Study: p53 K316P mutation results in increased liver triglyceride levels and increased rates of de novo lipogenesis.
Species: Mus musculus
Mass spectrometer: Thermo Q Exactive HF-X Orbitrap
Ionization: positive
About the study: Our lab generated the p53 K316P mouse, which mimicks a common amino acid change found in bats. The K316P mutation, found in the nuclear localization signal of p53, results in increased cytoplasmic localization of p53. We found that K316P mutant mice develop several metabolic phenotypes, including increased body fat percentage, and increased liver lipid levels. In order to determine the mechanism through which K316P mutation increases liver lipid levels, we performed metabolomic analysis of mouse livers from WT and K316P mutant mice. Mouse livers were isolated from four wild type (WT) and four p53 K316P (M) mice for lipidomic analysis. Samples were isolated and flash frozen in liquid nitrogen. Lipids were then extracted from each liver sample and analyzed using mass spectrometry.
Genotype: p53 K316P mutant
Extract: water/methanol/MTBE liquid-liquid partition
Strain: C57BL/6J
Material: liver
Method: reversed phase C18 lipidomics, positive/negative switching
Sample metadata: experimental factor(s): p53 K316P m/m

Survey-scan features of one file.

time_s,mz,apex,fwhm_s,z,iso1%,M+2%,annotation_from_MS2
762,636.6303,3.5e7,6,1,48,-,Cer 41:1;O2; C41H81NO3 [M+H]+
762,264.2692,3.0e7,6,1,20,-,C18H34N+
766,846.6961,2.9e7,6,1,55,28,PC 40:0; C48H96NO8P [M+H]+
771,890.7241,1.1e8,21,1,61,-,
771,736.6457,4.0e7,7,1,52,16,
771,895.6796,2.8e7,14,1,67,-,
773,795.6296,6.7e8,7,1,62,19,
773,817.6110,2.0e8,7,1,59,18,
773,812.6555,1.9e8,7,1,57,19,
773,940.7399,1.3e8,7,1,67,-,
773,843.7323,4.0e7,5,1,56,17,SM 44:1;O2; C49H99N2O6P [M+H]+
773,833.5848,3.8e7,7,1,58,26,
774,865.7119,3.1e7,25,-,-,-,
775,632.6348,9.7e8,7,1,47,11,
775,650.6452,1.4e8,7,1,46,11,Cer 42:1;O2; C42H83NO3 [M+H]+
775,264.2689,1.1e8,7,1,20,-,C18H34N+
775,614.6242,9.7e7,7,1,47,11,
777,672.6271,2.0e8,7,1,46,12,
777,1322.2660,4.7e7,5,1,93,45,
780,864.7085,4.8e7,26,-,-,-,TG 52:8; C55H90O6 [M+NH4]+
781,921.6951,6.7e7,12,1,63,-,C59H94NaO6+
781,971.7109,3.7e7,7,1,71,27,
781,814.6930,3.6e7,20,-,-,-,TG 48:5; C51H88O6 [M+NH4]+
782,966.7555,2.5e8,7,1,69,-,TG 60:13; C63H96O6 [M+NH4]+
782,242.2843,3.6e7,189,-,-,-,C16H36N+
784,1447.9658,9.1e7,10,1,92,-,
784,1464.9923,3.3e7,10,1,98,-,
785,916.7397,3.5e8,12,1,65,-,
785,1497.9820,9.9e7,7,1,98,47,
785,1515.0088,4.4e7,7,1,88,42,
785,652.6609,3.7e7,7,1,49,-,Cer 42:0;O2; C42H85NO3 [M+H]+
786,571.4728,5.1e7,8,-,-,-,
786,871.6792,5.0e7,11,1,58,25,
786,899.7088,3.4e7,15,1,52,-,
786,569.4567,2.9e7,15,1,40,-,
786,849.6972,2.9e7,16,1,61,19,C55H92O6 [M+H]+
788,597.4881,2.7e8,10,1,43,-,
788,647.5037,1.0e8,11,1,46,-,
788,897.6945,1.0e8,10,1,63,-,C57H94O6 [M+Na]+
789,942.7550,1.1e9,10,1,67,-,TG 58:11; C61H96O6 [M+NH4]+
789,947.7103,1.4e8,8,1,70,26,C61H96NaO6+
789,269.2264,1.2e8,7,1,21,-,
789,925.7284,7.3e7,8,1,66,-,
789,963.6841,4.6e7,8,1,65,30,
789,645.4880,4.1e7,10,1,45,-,
790,992.7707,3.5e8,7,1,75,27,TG 62:14; C65H98O6 [M+NH4]+
790,840.7078,9.1e7,23,1,60,-,C53H94NO6+
790,997.7260,3.8e7,7,1,82,29,
790,913.6685,2.9e7,10,1,69,24,
792,892.7391,8.3e8,16,1,62,-,TG 54:8; C57H94O6 [M+NH4]+
792,623.5035,1.0e8,16,1,45,-,C41H67O4+
792,1474.9811,9.7e7,8,-,-,-,
792,595.4725,8.8e7,11,1,44,-,
792,875.7124,7.8e7,15,1,62,-,C57H94O6 [M+H]+
792,1491.0083,4.2e7,5,1,99,-,
793,1423.9650,2.5e8,7,1,83,38,
793,1440.9919,9.8e7,7,1,90,44,
793,1445.9468,5.3e7,7,1,86,-,
793,878.7233,3.0e7,7,1,57,-,
795,866.7235,3.1e8,18,1,60,-,TG 52:7; C55H92O6 [M+NH4]+
796,599.5035,1.8e9,8,1,43,10,
796,1471.9616,2.3e8,8,1,91,48,
796,764.6762,5.2e7,7,1,56,15,
796,880.7396,3.2e7,26,1,71,-,TG 53:7; C56H94O6 [M+NH4]+
797,1449.9810,1.3e9,8,1,90,43,
797,1467.0071,5.1e8,8,1,90,43,
799,994.7858,1.4e8,7,1,71,30,TG 62:13; C65H100O6 [M+NH4]+
799,519.4410,3.1e7,8,1,37,-,
800,918.7551,2.0e9,11,1,64,-,
800,968.7708,7.1e8,7,1,68,-,C63H98O6 [M+NH4]+
800,901.7271,1.5e8,14,1,63,-,
800,621.4881,1.4e8,9,1,43,-,
800,816.7077,1.3e8,9,1,60,18,
801,1475.9967,1.7e8,7,1,91,44,
801,625.5196,1.1e8,8,1,45,-,C41H69O4+
801,1493.0234,7.5e7,7,1,82,36,
801,790.6923,5.0e7,12,1,53,14,TG 46:3; C49H88O6 [M+NH4]+
801,939.6849,3.1e7,10,1,61,-,
801,1497.9784,2.8e7,7,1,88,-,
803,842.7238,4.0e8,8,1,58,18,TG 50:5; C53H92O6 [M+NH4]+
803,545.4571,5.1e7,8,1,37,-,
803,825.6974,3.6e7,8,1,54,19,
803,847.6796,2.9e7,7,1,53,-,
804,868.7396,1.8e9,8,1,60,-,
804,571.4727,2.4e8,7,1,42,-,
804,851.7129,1.6e8,8,1,61,-,
804,873.6948,1.2e8,7,1,63,-,
804,923.7107,9.5e7,12,1,71,-,
804,1020.8036,3.7e7,7,1,78,32,C67H102O6 [M+NH4]+
804,548.4762,3.1e7,7,-,-,-,
804,889.6700,2.9e7,5,1,67,-,
804,938.8202,2.9e7,7,1,52,-,
807,894.7549,3.6e9,10,1,64,-,
807,597.4882,7.0e8,10,1,44,-,
807,877.7283,4.0e8,8,1,63,20,
807,899.7102,2.0e8,7,1,64,-,
807,915.6842,4.1e7,10,1,62,27,
807,964.8340,4.0e7,10,1,70,27,
807,978.8491,3.2e7,10,1,59,-,C63H112NO6+
808,944.7706,2.8e9,7,1,67,-,
